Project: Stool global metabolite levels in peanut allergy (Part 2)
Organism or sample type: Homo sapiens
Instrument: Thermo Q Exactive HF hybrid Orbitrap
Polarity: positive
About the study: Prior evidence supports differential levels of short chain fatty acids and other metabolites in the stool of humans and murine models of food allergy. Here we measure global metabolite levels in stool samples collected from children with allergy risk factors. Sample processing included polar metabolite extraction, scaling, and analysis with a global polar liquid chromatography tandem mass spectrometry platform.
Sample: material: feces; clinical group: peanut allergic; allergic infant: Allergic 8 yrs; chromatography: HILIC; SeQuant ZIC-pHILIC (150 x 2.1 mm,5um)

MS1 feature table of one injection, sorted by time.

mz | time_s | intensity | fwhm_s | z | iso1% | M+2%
138.0552 | 329 | 1.5e5 | 25 | - | - | -
217.1262 | 329 | 1.5e5 | 10 | - | - | -
125.0369 | 329 | 1.3e5 | 23 | - | - | -
254.1025 | 330 | 5.8e5 | 38 | - | - | -
242.1132 | 330 | 3.9e5 | 51 | - | - | -
298.1297 | 330 | 3.7e5 | 37 | - | - | -
226.0715 | 330 | 2.3e5 | 6 | - | - | -
169.0692 | 330 | 2.0e5 | 10 | - | - | -
260.1481 | 330 | 1.9e5 | 29 | - | - | -
132.1023 | 330 | 1.5e5 | 6 | - | - | -
296.1115 | 330 | 1.4e5 | 79 | - | - | -
251.1828 | 330 | 1.4e5 | 27 | - | - | -
304.2131 | 330 | 1.4e5 | 21 | - | - | -
283.1275 | 330 | 1.4e5 | 54 | - | - | -
257.1142 | 330 | 1.3e5 | 38 | - | - | -
270.1459 | 330 | 1.3e5 | 13 | - | - | -
272.1116 | 330 | 1.2e5 | 31 | - | - | -
227.1030 | 331 | 6.7e5 | 43 | - | - | -
254.1030 | 331 | 5.7e5 | 13 | - | - | -
197.1288 | 331 | 4.7e5 | 50 | - | - | -
237.0868 | 331 | 3.9e5 | 29 | - | - | -
228.1234 | 331 | 2.5e5 | 33 | - | - | -
474.2577 | 331 | 2.5e5 | 20 | 1 | 34 | -
227.1280 | 331 | 2.5e5 | 39 | - | - | -
472.2423 | 331 | 2.4e5 | 31 | - | - | -
146.9807 | 331 | 2.4e5 | 27 | - | - | -
472.2476 | 331 | 2.1e5 | 28 | - | - | -
269.1484 | 331 | 2.0e5 | 52 | - | - | -
181.0973 | 331 | 1.9e5 | 22 | - | - | -
242.1378 | 331 | 1.8e5 | 79 | - | - | -
201.1124 | 331 | 1.5e5 | 43 | - | - | -
221.0923 | 331 | 1.2e5 | 51 | - | - | -
226.1191 | 333 | 5.7e5 | 21 | - | - | -
126.0553 | 333 | 4.6e5 | 31 | - | - | -
284.1503 | 333 | 1.9e5 | 48 | - | - | -
194.0814 | 333 | 1.7e5 | 21 | - | - | -
269.1507 | 333 | 1.6e5 | 51 | - | - | -
214.0713 | 333 | 1.6e5 | 26 | - | - | -
228.0863 | 333 | 1.4e5 | 15 | - | - | -
185.0813 | 333 | 1.3e5 | 60 | - | - | -
307.1306 | 333 | 1.3e5 | 38 | - | - | -
174.0587 | 333 | 1.3e5 | 29 | - | - | -
265.1171 | 333 | 1.2e5 | 60 | - | - | -
128.0710 | 334 | 4.5e5 | 65 | - | - | -
189.0873 | 334 | 4.2e5 | 21 | - | - | -
124.0150 | 334 | 3.4e5 | 15 | - | - | -
218.1391 | 334 | 3.0e5 | 43 | - | - | -
172.1084 | 334 | 2.9e5 | 21 | - | - | -
255.1326 | 334 | 2.4e5 | 46 | - | - | -
474.2630 | 334 | 2.2e5 | 13 | - | - | -
296.1143 | 334 | 1.8e5 | 50 | - | - | -
218.0848 | 334 | 1.7e5 | 25 | - | - | -
226.0719 | 334 | 1.6e5 | 11 | - | - | -
163.1331 | 334 | 1.6e5 | 31 | - | - | -
533.2247 | 334 | 1.6e5 | 29 | - | - | -
336.1680 | 334 | 1.5e5 | 14 | - | - | -
225.0952 | 334 | 1.4e5 | 12 | - | - | -
255.1600 | 334 | 1.3e5 | 40 | - | - | -
302.1962 | 334 | 1.3e5 | 82 | - | - | -
209.1175 | 334 | 1.2e5 | 40 | - | - | -
351.1897 | 334 | 1.2e5 | 44 | - | - | -
498.3087 | 335 | 4.5e5 | 40 | - | - | -
239.1393 | 335 | 1.9e5 | 23 | - | - | -
279.1327 | 335 | 1.8e5 | 47 | - | - | -
132.1023 | 335 | 1.5e5 | 7 | - | - | -
241.1557 | 335 | 1.4e5 | 23 | - | - | -
281.1505 | 335 | 1.3e5 | 47 | - | - | -
90.0920 | 335 | 1.3e5 | 31 | - | - | -
198.0876 | 337 | 5.3e5 | 29 | - | - | -
244.1172 | 337 | 3.5e5 | 18 | - | - | -
236.1837 | 337 | 3.4e5 | 80 | - | - | -
220.1005 | 337 | 3.1e5 | 23 | - | - | -
256.1170 | 337 | 3.0e5 | 78 | - | - | -
241.0903 | 337 | 3.0e5 | 19 | - | - | -
217.1180 | 337 | 2.8e5 | 20 | - | - | -
202.1442 | 337 | 2.2e5 | 32 | - | - | -
199.0829 | 337 | 2.1e5 | 31 | - | - | -
242.1397 | 337 | 1.8e5 | 71 | - | - | -
187.1272 | 337 | 1.7e5 | 25 | - | - | -
217.1270 | 337 | 1.6e5 | 21 | - | - | -
223.1182 | 337 | 1.6e5 | 32 | - | - | -
177.1237 | 337 | 1.5e5 | 8 | - | - | -
211.1444 | 337 | 1.2e5 | 21 | - | - | -
207.1133 | 337 | 1.2e5 | 21 | - | - | -
219.1224 | 337 | 1.2e5 | 15 | - | - | -
206.0815 | 338 | 3.0e5 | 20 | - | - | -
150.0554 | 338 | 2.8e5 | 18 | - | - | -
181.0976 | 338 | 2.8e5 | 35 | - | - | -
247.1449 | 338 | 1.3e5 | 33 | - | - | -
532.2207 | 340 | 5.4e5 | 25 | 1 | 29 | -
138.0554 | 340 | 1.8e5 | 35 | - | - | -
262.1274 | 340 | 1.6e5 | 24 | - | - | -
228.1434 | 340 | 1.5e5 | 19 | - | - | -
203.0918 | 340 | 1.2e5 | 17 | - | - | -
269.1595 | 340 | 1.2e5 | 17 | - | - | -
128.0822 | 341 | 5.9e5 | 18 | - | - | -
160.1335 | 341 | 4.1e5 | 25 | - | - | -
290.1950 | 341 | 4.0e5 | 25 | - | - | -
242.1144 | 341 | 3.5e5 | 37 | - | - | -
230.1395 | 341 | 3.1e5 | 22 | - | - | -
446.1839 | 341 | 3.0e5 | 28 | - | - | -
220.1008 | 341 | 2.7e5 | 16 | - | - | -
223.1080 | 341 | 2.4e5 | 21 | - | - | -
279.1352 | 341 | 1.9e5 | 40 | - | - | -
256.1896 | 341 | 1.9e5 | 58 | - | - | -
97.0766 | 341 | 1.7e5 | 16 | - | - | -
177.1237 | 341 | 1.6e5 | 21 | - | - | -
198.1128 | 342 | 3.7e5 | 101 | - | - | -
237.0879 | 342 | 2.5e5 | 14 | - | - | -
243.1349 | 342 | 2.3e5 | 22 | - | - | -
159.0849 | 342 | 2.0e5 | 35 | - | - | -
171.0228 | 342 | 2.0e5 | 19 | - | - | -
246.0982 | 342 | 1.6e5 | 25 | - | - | -
260.1494 | 342 | 1.5e5 | 62 | - | - | -
123.0557 | 342 | 1.2e5 | 12 | - | - | -
240.1339 | 342 | 1.2e5 | 23 | - | - | -
154.0614 | 344 | 7.4e5 | 24 | - | - | -
152.0346 | 344 | 5.4e5 | 17 | - | - | -
198.0765 | 344 | 3.8e5 | 14 | - | - | -
277.1101 | 344 | 3.6e5 | 35 | - | - | -
248.1488 | 344 | 3.3e5 | 31 | - | - | -
258.1345 | 344 | 2.1e5 | 87 | - | - | -
197.1291 | 344 | 1.9e5 | 14 | - | - | -
194.0815 | 344 | 1.9e5 | 17 | - | - | -
259.1280 | 344 | 1.7e5 | 31 | - | - | -
211.1443 | 344 | 1.7e5 | 32 | - | - | -
225.0875 | 344 | 1.4e5 | 11 | - | - | -
225.0952 | 344 | 1.3e5 | 9 | - | - | -
115.0871 | 344 | 1.2e5 | 12 | - | - | -
169.0695 | 344 | 1.2e5 | 12 | - | - | -
256.1917 | 345 | 1.6e5 | 49 | - | - | -
267.1422 | 346 | 4.4e5 | 29 | - | - | -
231.1334 | 346 | 3.7e5 | 32 | - | - | -
228.1450 | 346 | 1.7e5 | 20 | - | - | -
218.1026 | 348 | 4.1e5 | 14 | - | - | -
238.0700 | 348 | 2.4e5 | 21 | - | - | -
209.0924 | 348 | 1.7e5 | 22 | - | - | -
243.1234 | 348 | 1.7e5 | 22 | - | - | -
95.0610 | 348 | 1.4e5 | 26 | - | - | -
201.0873 | 348 | 1.4e5 | 34 | - | - | -
225.0871 | 348 | 1.4e5 | 21 | - | - | -
273.1069 | 348 | 1.3e5 | 33 | - | - | -
240.1349 | 348 | 1.3e5 | 41 | - | - | -
189.1126 | 348 | 1.3e5 | 30 | - | - | -
210.0751 | 348 | 1.2e5 | 20 | - | - | -
88.0763 | 349 | 7.4e5 | 20 | - | - | -
238.1077 | 349 | 4.7e5 | 18 | - | - | -
238.0717 | 349 | 2.5e5 | 25 | - | - | -
177.1239 | 349 | 2.1e5 | 15 | - | - | -
321.1458 | 349 | 2.0e5 | 61 | - | - | -
142.0867 | 349 | 2.0e5 | 46 | - | - | -
461.2261 | 349 | 1.7e5 | 28 | - | - | -
288.1817 | 349 | 1.6e5 | 48 | - | - | -
214.1187 | 349 | 1.6e5 | 27 | - | - | -
302.1722 | 349 | 1.5e5 | 27 | - | - | -
241.1257 | 349 | 1.4e5 | 7 | - | - | -
124.0757 | 349 | 1.3e5 | 14 | - | - | -
446.1789 | 350 | 3.5e5 | 39 | 1 | 27 | -
215.1393 | 350 | 2.9e5 | 28 | - | - | -
180.0853 | 350 | 2.4e5 | 14 | - | - | -
200.1030 | 350 | 2.3e5 | 33 | - | - | -
213.0990 | 350 | 1.5e5 | 64 | - | - | -
209.1283 | 350 | 1.4e5 | 30 | - | - | -
129.1027 | 350 | 1.2e5 | 21 | - | - | -
168.0770 | 350 | 1.2e5 | 17 | - | - | -
354.2834 | 350 | 1.2e5 | 68 | - | - | -
114.0555 | 352 | 2.8e5 | 57 | - | - | -
260.1503 | 352 | 1.2e5 | 51 | - | - | -
137.0714 | 353 | 4.7e5 | 29 | - | - | -
290.1963 | 353 | 4.4e5 | 45 | 1 | 18 | -
198.1339 | 353 | 4.2e5 | 20 | - | - | -
203.0894 | 353 | 2.0e5 | 13 | - | - | -
234.0777 | 353 | 1.5e5 | 25 | - | - | -
225.0954 | 353 | 1.3e5 | 18 | - | - | -
230.1022 | 355 | 5.5e5 | 43 | - | - | -
446.1832 | 355 | 2.9e5 | 11 | 1 | 33 | -
281.1589 | 355 | 2.9e5 | 29 | - | - | -
481.2814 | 355 | 2.5e5 | 18 | - | - | -
224.1272 | 355 | 2.5e5 | 11 | - | - | -
250.1811 | 355 | 2.3e5 | 7 | - | - | -
118.0867 | 355 | 2.2e5 | 33 | - | - | -
182.1179 | 355 | 2.0e5 | 37 | - | - | -
258.1325 | 355 | 1.9e5 | 69 | - | - | -
288.1792 | 355 | 1.7e5 | 11 | - | - | -
124.0762 | 355 | 1.6e5 | 18 | - | - | -
295.1525 | 355 | 1.6e5 | 12 | - | - | -
327.0232 | 355 | 1.5e5 | 14 | - | - | -
273.1434 | 355 | 1.3e5 | 87 | - | - | -
219.1235 | 355 | 1.3e5 | 29 | - | - | -
234.0772 | 355 | 1.2e5 | 31 | - | - | -
248.1501 | 356 | 4.3e5 | 33 | - | - | -
225.1241 | 356 | 4.1e5 | 19 | - | - | -
152.0710 | 356 | 3.9e5 | 11 | - | - | -
150.0917 | 356 | 3.0e5 | 27 | - | - | -
481.2774 | 356 | 2.5e5 | 18 | - | - | -
261.0938 | 356 | 2.3e5 | 37 | - | - | -
218.1394 | 356 | 2.1e5 | 18 | - | - | -
270.1346 | 356 | 1.9e5 | 87 | - | - | -
201.1235 | 356 | 1.7e5 | 42 | - | - | -
254.1397 | 356 | 1.6e5 | 14 | - | - | -
141.0662 | 356 | 1.6e5 | 22 | - | - | -
217.0701 | 356 | 1.5e5 | 20 | - | - | -
260.1116 | 356 | 1.5e5 | 25 | - | - | -
276.1429 | 356 | 1.4e5 | 41 | - | - | -
201.0763 | 356 | 1.3e5 | 15 | - | - | -
206.0848 | 356 | 1.2e5 | 40 | - | - | -
351.1927 | 356 | 1.2e5 | 29 | - | - | -
290.1971 | 357 | 4.5e5 | 17 | 1 | 17 | -
238.1075 | 357 | 4.3e5 | 23 | - | - | -
229.0636 | 357 | 4.0e5 | 10 | - | - | -
261.0960 | 357 | 3.4e5 | 28 | - | - | -
204.0870 | 357 | 2.6e5 | 33 | - | - | -
305.1845 | 357 | 2.5e5 | 37 | - | - | -
217.0713 | 357 | 2.5e5 | 15 | - | - | -
209.0923 | 357 | 2.1e5 | 18 | - | - | -
184.0608 | 357 | 2.0e5 | 24 | - | - | -
314.2088 | 357 | 1.9e5 | 36 | - | - | -
195.0766 | 357 | 1.8e5 | 25 | - | - | -
194.0815 | 357 | 1.7e5 | 20 | - | - | -
153.0915 | 357 | 1.7e5 | 29 | - | - | -
190.1270 | 357 | 1.6e5 | 14 | - | - | -
162.0586 | 357 | 1.6e5 | 41 | - | - | -
213.0870 | 357 | 1.6e5 | 18 | - | - | -
255.1579 | 357 | 1.5e5 | 48 | - | - | -
146.9807 | 357 | 1.5e5 | 40 | - | - | -
140.0711 | 357 | 1.4e5 | 32 | - | - | -
306.1800 | 357 | 1.3e5 | 36 | - | - | -
187.0969 | 357 | 1.3e5 | 11 | - | - | -
290.1226 | 357 | 1.2e5 | 56 | - | - | -
498.3086 | 359 | 7.2e5 | 22 | 1 | 34 | -
301.1382 | 359 | 7.2e5 | 29 | 1 | 16 | -
231.1342 | 359 | 3.5e5 | 62 | - | - | -
214.1186 | 359 | 2.7e5 | 47 | - | - | -
265.1460 | 359 | 1.9e5 | 33 | - | - | -
273.1457 | 359 | 1.6e5 | 52 | - | - | -
132.1024 | 359 | 1.6e5 | 40 | - | - | -
327.0200 | 359 | 1.4e5 | 21 | - | - | -
193.0691 | 359 | 1.4e5 | 24 | - | - | -
232.1916 | 359 | 1.4e5 | 11 | - | - | -
95.0611 | 359 | 1.4e5 | 11 | - | - | -
214.0910 | 359 | 1.2e5 | 38 | - | - | -
170.0927 | 360 | 2.6e5 | 21 | - | - | -
242.1016 | 360 | 2.5e5 | 40 | - | - | -
153.0662 | 360 | 2.4e5 | 27 | - | - | -
305.1872 | 360 | 2.3e5 | 41 | - | - | -
499.3070 | 360 | 2.2e5 | 26 | - | - | -
394.2321 | 360 | 1.3e5 | 42 | - | - | -
160.1335 | 361 | 7.3e5 | 37 | - | - | -
301.1403 | 361 | 6.3e5 | 33 | 1 | 19 | -
128.0710 | 361 | 3.3e5 | 8 | - | - | -
142.0867 | 361 | 3.3e5 | 25 | - | - | -
185.0813 | 361 | 2.5e5 | 29 | - | - | -
221.1022 | 361 | 2.5e5 | 22 | - | - | -
300.1567 | 361 | 2.5e5 | 17 | - | - | -
155.0468 | 361 | 1.6e5 | 29 | - | - | -
230.1394 | 361 | 1.3e5 | 25 | - | - | -
288.1543 | 361 | 1.3e5 | 29 | - | - | -
256.1398 | 363 | 5.2e5 | 17 | - | - | -
295.1664 | 363 | 2.2e5 | 44 | - | - | -
155.1067 | 363 | 1.8e5 | 27 | - | - | -
637.3221 | 363 | 1.7e5 | 15 | - | - | -
232.1902 | 363 | 1.4e5 | 28 | - | - | -
295.1641 | 364 | 2.2e5 | 44 | - | - | -
118.0867 | 364 | 1.9e5 | 18 | - | - | -
269.0875 | 364 | 1.8e5 | 21 | - | - | -
248.1140 | 364 | 1.7e5 | 14 | - | - | -
137.0715 | 364 | 1.7e5 | 7 | - | - | -
296.1479 | 364 | 1.2e5 | 18 | - | - | -
190.0502 | 366 | 3.5e5 | 22 | - | - | -
214.1193 | 366 | 2.8e5 | 15 | - | - | -
209.1290 | 366 | 2.5e5 | 29 | - | - | -
270.1323 | 366 | 2.2e5 | 30 | - | - | -
114.0918 | 367 | 5.4e5 | 61 | - | - | -
230.1029 | 367 | 3.6e5 | 42 | - | - | -
231.1346 | 367 | 3.4e5 | 13 | - | - | -
217.1186 | 367 | 2.3e5 | 48 | - | - | -
268.1050 | 367 | 2.3e5 | 22 | - | - | -
300.1539 | 367 | 2.1e5 | 41 | - | - | -
169.0976 | 367 | 1.9e5 | 13 | - | - | -
190.0898 | 367 | 1.6e5 | 22 | - | - | -
267.1349 | 367 | 1.5e5 | 79 | - | - | -
211.1449 | 367 | 1.4e5 | 22 | - | - | -
288.1567 | 367 | 1.4e5 | 22 | - | - | -
217.0714 | 367 | 1.2e5 | 7 | - | - | -
229.0646 | 369 | 6.0e5 | 18 | - | - | -
256.1382 | 369 | 4.9e5 | 26 | 1 | 14 | -
240.1234 | 369 | 4.5e5 | 12 | - | - | -
144.0659 | 369 | 4.3e5 | 7 | - | - | -
305.1227 | 369 | 3.6e5 | 21 | - | - | -
256.1188 | 369 | 3.4e5 | 74 | - | - | -
115.0757 | 369 | 3.2e5 | 19 | - | - | -
102.0556 | 369 | 2.9e5 | 15 | - | - | -
99.0558 | 369 | 2.8e5 | 12 | - | - | -
256.1302 | 369 | 2.6e5 | 56 | - | - | -
256.0824 | 369 | 2.6e5 | 29 | - | - | -
176.0378 | 369 | 2.6e5 | 15 | - | - | -
157.0863 | 369 | 2.4e5 | 43 | - | - | -
326.1611 | 369 | 2.4e5 | 27 | - | - | -
229.1555 | 369 | 2.4e5 | 22 | - | - | -
203.1031 | 369 | 2.4e5 | 34 | - | - | -
251.1764 | 369 | 2.2e5 | 16 | - | - | -
191.1110 | 369 | 2.2e5 | 33 | - | - | -
154.0151 | 369 | 2.0e5 | 10 | - | - | -
134.0275 | 369 | 1.8e5 | 19 | - | - | -
255.1342 | 369 | 1.8e5 | 105 | - | - | -
220.0593 | 369 | 1.7e5 | 26 | - | - | -
280.1280 | 369 | 1.3e5 | 32 | - | - | -
225.0874 | 369 | 1.2e5 | 30 | - | - | -
143.0706 | 369 | 1.2e5 | 31 | - | - | -
201.0761 | 369 | 1.2e5 | 12 | - | - | -
246.1344 | 370 | 3.5e5 | 41 | - | - | -
191.1029 | 370 | 3.1e5 | 16 | - | - | -
152.0651 | 370 | 3.0e5 | 5 | - | - | -
201.0953 | 370 | 2.5e5 | 33 | - | - | -
202.0710 | 370 | 2.5e5 | 25 | - | - | -
256.1281 | 370 | 2.5e5 | 67 | - | - | -
268.1026 | 370 | 2.5e5 | 22 | - | - | -
215.1586 | 370 | 2.2e5 | 20 | - | - | -
269.0889 | 370 | 2.2e5 | 15 | - | - | -
314.2057 | 370 | 2.1e5 | 32 | - | - | -
326.1581 | 370 | 2.0e5 | 37 | - | - | -
154.0855 | 370 | 1.8e5 | 17 | - | - | -
221.1161 | 370 | 1.6e5 | 29 | - | - | -
248.1120 | 370 | 1.6e5 | 27 | - | - | -
144.0770 | 370 | 1.6e5 | 14 | - | - | -
229.1433 | 370 | 1.3e5 | 25 | - | - | -
124.0761 | 370 | 1.3e5 | 21 | - | - | -
190.1443 | 370 | 1.2e5 | 11 | - | - | -
220.1771 | 372 | 1.8e5 | 18 | - | - | -
283.1280 | 372 | 1.3e5 | 12 | - | - | -
144.0772 | 372 | 1.3e5 | 11 | - | - | -
230.1218 | 372 | 1.3e5 | 34 | - | - | -
213.1237 | 374 | 5.1e5 | 25 | - | - | -
256.0805 | 374 | 2.3e5 | 42 | - | - | -
99.0560 | 374 | 2.3e5 | 11 | - | - | -
236.1653 | 374 | 2.1e5 | 43 | - | - | -
202.0718 | 374 | 2.1e5 | 11 | - | - | -
195.0770 | 374 | 1.6e5 | 14 | - | - | -
211.1332 | 374 | 1.5e5 | 42 | - | - | -
264.1354 | 374 | 1.4e5 | 25 | - | - | -
290.1708 | 374 | 1.3e5 | 33 | - | - | -
248.1492 | 375 | 4.1e5 | 58 | - | - | -
224.1282 | 375 | 3.6e5 | 44 | - | - | -
305.1256 | 375 | 3.4e5 | 26 | - | - | -
222.0873 | 375 | 2.3e5 | 20 | - | - | -
246.1690 | 375 | 1.5e5 | 25 | - | - | -
173.0438 | 375 | 1.5e5 | 13 | - | - | -
210.0766 | 375 | 1.3e5 | 36 | - | - | -
90.0920 | 375 | 1.3e5 | 51 | - | - | -
280.1301 | 375 | 1.3e5 | 23 | - | - | -
260.1595 | 376 | 5.1e5 | 30 | - | - | -
144.9826 | 376 | 3.8e5 | 33 | - | - | -
257.1120 | 376 | 3.7e5 | 17 | - | - | -
246.1327 | 376 | 3.3e5 | 48 | - | - | -
236.1637 | 376 | 2.1e5 | 30 | - | - | -
205.1010 | 376 | 2.1e5 | 19 | - | - | -
285.1431 | 376 | 1.3e5 | 97 | - | - | -
191.1284 | 376 | 1.2e5 | 10 | - | - | -
173.0925 | 378 | 3.9e5 | 23 | - | - | -
135.1019 | 378 | 3.7e5 | 57 | - | - | -
224.1116 | 378 | 3.2e5 | 19 | - | - | -
203.1111 | 378 | 1.2e5 | 29 | - | - | -
242.1203 | 378 | 1.2e5 | 19 | - | - | -
229.0975 | 379 | 6.5e5 | 25 | - | - | -
260.1613 | 379 | 4.9e5 | 36 | - | - | -
227.1030 | 379 | 4.7e5 | 32 | - | - | -
234.1691 | 379 | 2.7e5 | 6 | - | - | -
180.0658 | 379 | 2.2e5 | 34 | - | - | -
256.0826 | 379 | 2.2e5 | 8 | - | - | -
176.0382 | 379 | 2.1e5 | 26 | - | - | -
192.0869 | 379 | 2.0e5 | 21 | - | - | -
246.1710 | 379 | 1.9e5 | 25 | - | - | -
348.1823 | 379 | 1.7e5 | 42 | - | - | -
211.1189 | 379 | 1.7e5 | 10 | - | - | -
169.0977 | 379 | 1.6e5 | 39 | - | - | -
236.0912 | 379 | 1.4e5 | 30 | - | - | -
264.1331 | 379 | 1.3e5 | 26 | - | - | -
253.1269 | 379 | 1.3e5 | 21 | - | - | -
278.1233 | 379 | 1.2e5 | 69 | - | - | -
325.0799 | 379 | 1.2e5 | 10 | - | - | -
248.1647 | 380 | 6.1e5 | 19 | 1 | 15 | -
146.1178 | 380 | 2.1e5 | 14 | - | - | -
118.0867 | 380 | 1.8e5 | 20 | - | - | -
214.0693 | 380 | 1.4e5 | 18 | - | - | -
227.1393 | 382 | 2.1e5 | 44 | - | - | -
220.0609 | 382 | 1.6e5 | 19 | - | - | -
206.0852 | 382 | 1.5e5 | 15 | - | - | -
222.1127 | 383 | 4.5e5 | 24 | - | - | -
217.1188 | 383 | 2.8e5 | 25 | - | - | -
228.0982 | 383 | 2.4e5 | 20 | - | - | -
239.1399 | 383 | 2.3e5 | 17 | - | - | -
246.0978 | 383 | 2.1e5 | 23 | - | - | -
261.1456 | 383 | 2.0e5 | 29 | - | - | -
126.0555 | 383 | 2.0e5 | 36 | - | - | -
224.1134 | 383 | 2.0e5 | 5 | - | - | -
285.1345 | 383 | 1.8e5 | 26 | - | - | -
220.1784 | 383 | 1.7e5 | 10 | - | - | -
217.1551 | 383 | 1.7e5 | 21 | - | - | -
254.1224 | 383 | 1.4e5 | 52 | - | - | -
222.1224 | 383 | 1.3e5 | 18 | - | - | -
